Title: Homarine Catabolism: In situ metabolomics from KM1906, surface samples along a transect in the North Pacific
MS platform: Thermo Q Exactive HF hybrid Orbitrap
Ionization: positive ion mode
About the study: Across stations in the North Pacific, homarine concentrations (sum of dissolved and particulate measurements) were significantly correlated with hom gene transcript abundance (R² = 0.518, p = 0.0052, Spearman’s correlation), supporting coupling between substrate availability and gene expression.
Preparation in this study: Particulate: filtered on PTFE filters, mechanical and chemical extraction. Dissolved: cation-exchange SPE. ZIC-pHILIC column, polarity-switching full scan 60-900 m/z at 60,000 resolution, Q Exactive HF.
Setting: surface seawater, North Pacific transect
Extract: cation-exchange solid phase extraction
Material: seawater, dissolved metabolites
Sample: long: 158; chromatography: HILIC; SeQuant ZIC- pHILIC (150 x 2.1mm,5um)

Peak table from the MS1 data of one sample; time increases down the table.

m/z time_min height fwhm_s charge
419.993 1.09 1.4e4 8 -
123.041 1.11 1.5e4 56 -
143.107 1.12 1.6e4 49 -
437.346 1.12 1.5e4 13 -
287.121 1.12 1.4e4 7 -
401.888 1.14 1.9e4 66 -
154.134 1.14 1.6e4 34 -
332.186 1.15 2.6e4 51 -
343.154 1.15 1.5e4 18 -
382.877 1.17 1.8e4 36 -
139.112 1.19 1.4e4 7 -
256.059 1.20 2.6e4 74 -
384.359 1.22 3.3e4 88 -
339.088 1.22 2.7e4 81 -
125.082 1.22 2.2e4 68 -
182.118 1.22 1.6e4 45 -
425.267 1.22 1.6e4 26 -
497.970 1.22 1.6e4 25 -
709.516 1.23 2.3e4 55 -
330.264 1.25 1.5e4 17 -
105.070 1.25 1.5e4 10 -
460.270 1.26 1.8e4 19 -
227.351 1.26 1.7e4 16 -
278.903 1.29 1.5e4 9 -
181.015 1.29 1.4e4 15 -
240.919 1.33 1.6e4 14 -
199.049 1.34 2.7e4 65 -
84.058 1.36 2.6e4 57 -
60.058 1.36 1.5e4 28 -
438.379 1.37 1.9e4 19 -
202.180 1.39 2.6e4 47 -
288.253 1.39 1.6e4 18 -
104.037 1.39 1.6e4 24 -
199.144 1.39 1.5e4 14 -
312.041 1.40 2.4e4 48 -
126.075 1.40 2.2e4 68 -
464.374 1.40 1.6e4 19 -
139.050 1.40 1.5e4 7 -
195.123 1.42 2.6e4 85 -
463.131 1.42 2.6e4 6 -
227.201 1.42 1.7e4 34 -
335.011 1.43 7.1e4 6 -
554.176 1.43 6.8e4 7 1
628.195 1.43 6.0e4 6 1
702.214 1.43 3.9e4 7 1
776.233 1.43 3.6e4 6 1
536.166 1.43 3.3e4 13 -
371.102 1.43 2.9e4 7 -
399.109 1.43 2.5e4 62 -
400.888 1.45 7.3e4 92 -
480.158 1.45 6.6e4 7 1
391.074 1.45 4.9e4 6 -
389.112 1.45 4.8e4 9 -
610.185 1.45 3.0e4 7 1
406.139 1.45 2.5e4 7 -
437.346 1.45 1.8e4 13 -
367.998 1.45 1.5e4 4 -
278.212 1.45 1.4e4 21 -
223.064 1.47 4.3e4 10 -
297.083 1.47 3.7e4 8 -
684.203 1.47 2.4e4 6 -
537.167 1.47 2.0e4 10 -
416.374 1.47 2.0e4 20 -
213.065 1.47 1.6e4 16 -
304.176 1.47 1.6e4 19 -
150.128 1.47 1.5e4 18 -
340.349 1.48 1.8e4 26 -
156.150 1.50 4.7e4 77 -
278.903 1.51 2.0e4 4 -
319.139 1.51 1.8e4 6 -
364.197 1.51 1.8e4 7 -
304.248 1.51 1.6e4 27 -
84.058 1.53 2.5e4 6 -
473.265 1.53 2.0e4 7 -
488.301 1.53 1.9e4 5 -
343.154 1.53 1.7e4 8 -
260.164 1.54 2.0e4 10 -
262.144 1.54 1.8e4 86 -
150.027 1.56 2.9e4 12 -
268.155 1.56 2.3e4 8 -
277.129 1.56 1.7e4 5 -
243.123 1.57 3.3e4 9 -
280.176 1.57 2.3e4 10 -
322.186 1.57 1.8e4 6 -
328.223 1.59 4.1e4 8 -
227.103 1.59 4.0e4 8 -
335.978 1.59 3.9e4 45 -
256.191 1.59 2.3e4 12 -
386.163 1.59 2.3e4 4 -
293.196 1.59 1.9e4 6 -
397.141 1.59 1.8e4 9 -
213.149 1.61 3.9e4 19 -
274.165 1.61 3.7e4 12 -
87.045 1.61 3.6e4 19 -
185.154 1.61 3.5e4 17 -
292.223 1.61 3.3e4 13 -
250.165 1.61 3.3e4 8 -
236.165 1.61 3.1e4 19 -
294.952 1.62 8.0e4 21 -
195.138 1.62 7.3e4 15 -
171.138 1.62 6.2e4 11 -
261.121 1.62 5.9e4 15 -
316.189 1.62 4.6e4 10 -
227.128 1.62 3.6e4 15 -
147.081 1.62 3.5e4 25 -
272.143 1.62 3.5e4 9 -
258.207 1.62 3.4e4 15 -
205.144 1.62 3.4e4 8 -
283.165 1.62 2.8e4 7 -
310.223 1.62 2.5e4 10 -
296.207 1.62 2.4e4 5 -
493.328 1.62 2.3e4 10 -
177.127 1.62 1.6e4 5 -
302.306 1.62 1.5e4 11 -
123.081 1.64 7.9e4 22 -
230.175 1.64 7.5e4 10 -
209.154 1.64 6.4e4 14 -
157.123 1.64 6.0e4 7 -
288.181 1.64 5.9e4 14 -
236.073 1.64 5.5e4 14 -
91.042 1.64 5.3e4 26 -
199.133 1.64 4.9e4 19 -
77.039 1.64 4.2e4 18 -
314.233 1.64 3.1e4 12 -
391.961 1.64 3.1e4 9 -
302.196 1.64 3.1e4 16 -
223.169 1.64 2.7e4 16 -
246.134 1.64 2.3e4 7 -
219.174 1.64 2.0e4 7 -
252.181 1.65 7.1e4 9 -
96.056 1.65 6.8e4 6 -
96.045 1.65 6.7e4 21 -
85.051 1.65 6.6e4 6 -
287.179 1.65 5.8e4 11 -
280.212 1.65 5.0e4 9 -
155.047 1.65 4.8e4 6 -
172.170 1.65 4.4e4 13 -
107.061 1.65 4.0e4 11 -
228.160 1.65 3.6e4 32 -
106.066 1.65 3.6e4 21 -
244.155 1.65 3.5e4 22 -
286.202 1.65 3.4e4 19 -
192.123 1.65 3.4e4 6 -
112.087 1.65 3.2e4 20 -
237.185 1.65 3.2e4 19 -
186.185 1.65 3.0e4 39 -
211.170 1.65 3.0e4 15 -
97.051 1.65 2.9e4 6 -
223.133 1.65 2.6e4 7 -
326.254 1.65 2.5e4 7 -
300.254 1.65 2.2e4 8 -
261.110 1.65 2.2e4 6 -
312.217 1.65 2.1e4 5 -
185.118 1.67 7.6e4 8 -
216.160 1.67 6.4e4 9 -
209.117 1.67 5.3e4 11 -
238.165 1.67 5.1e4 8 -
313.996 1.67 5.0e4 19 -
177.149 1.67 4.9e4 7 -
69.045 1.67 4.6e4 12 -
266.196 1.67 4.4e4 7 -
354.099 1.67 4.1e4 23 -
140.011 1.67 3.9e4 9 -
309.227 1.67 3.7e4 10 -
110.072 1.67 3.5e4 20 -
240.181 1.67 2.4e4 12 -
233.175 1.67 2.3e4 9 -
111.081 1.68 8.2e4 18 -
237.091 1.68 4.9e4 6 -
113.060 1.68 4.4e4 15 -
221.138 1.68 4.3e4 7 -
250.051 1.68 4.1e4 8 -
249.170 1.68 3.5e4 7 -
353.936 1.68 3.1e4 12 -
254.175 1.68 2.5e4 6 -
255.159 1.70 8.0e4 8 -
272.186 1.70 7.6e4 11 -
147.102 1.70 6.8e4 6 -
216.095 1.70 6.4e4 25 -
252.217 1.70 5.8e4 7 -
197.154 1.70 5.1e4 12 -
177.112 1.70 4.9e4 9 -
346.223 1.70 4.7e4 10 -
300.160 1.70 4.5e4 8 -
119.086 1.70 4.3e4 27 -
155.070 1.70 3.9e4 10 -
222.149 1.70 3.7e4 27 -
260.222 1.70 3.4e4 11 -
204.139 1.70 3.3e4 9 -
237.149 1.70 3.2e4 15 -
221.154 1.70 3.2e4 13 -
127.076 1.70 3.0e4 37 -
210.149 1.70 2.9e4 19 -
142.004 1.70 2.8e4 18 -
193.123 1.70 2.8e4 8 -
150.128 1.70 2.6e4 14 -
229.144 1.70 2.6e4 19 -
178.986 1.70 2.2e4 48 -
276.182 1.70 2.0e4 9 -
269.175 1.70 2.0e4 9 -
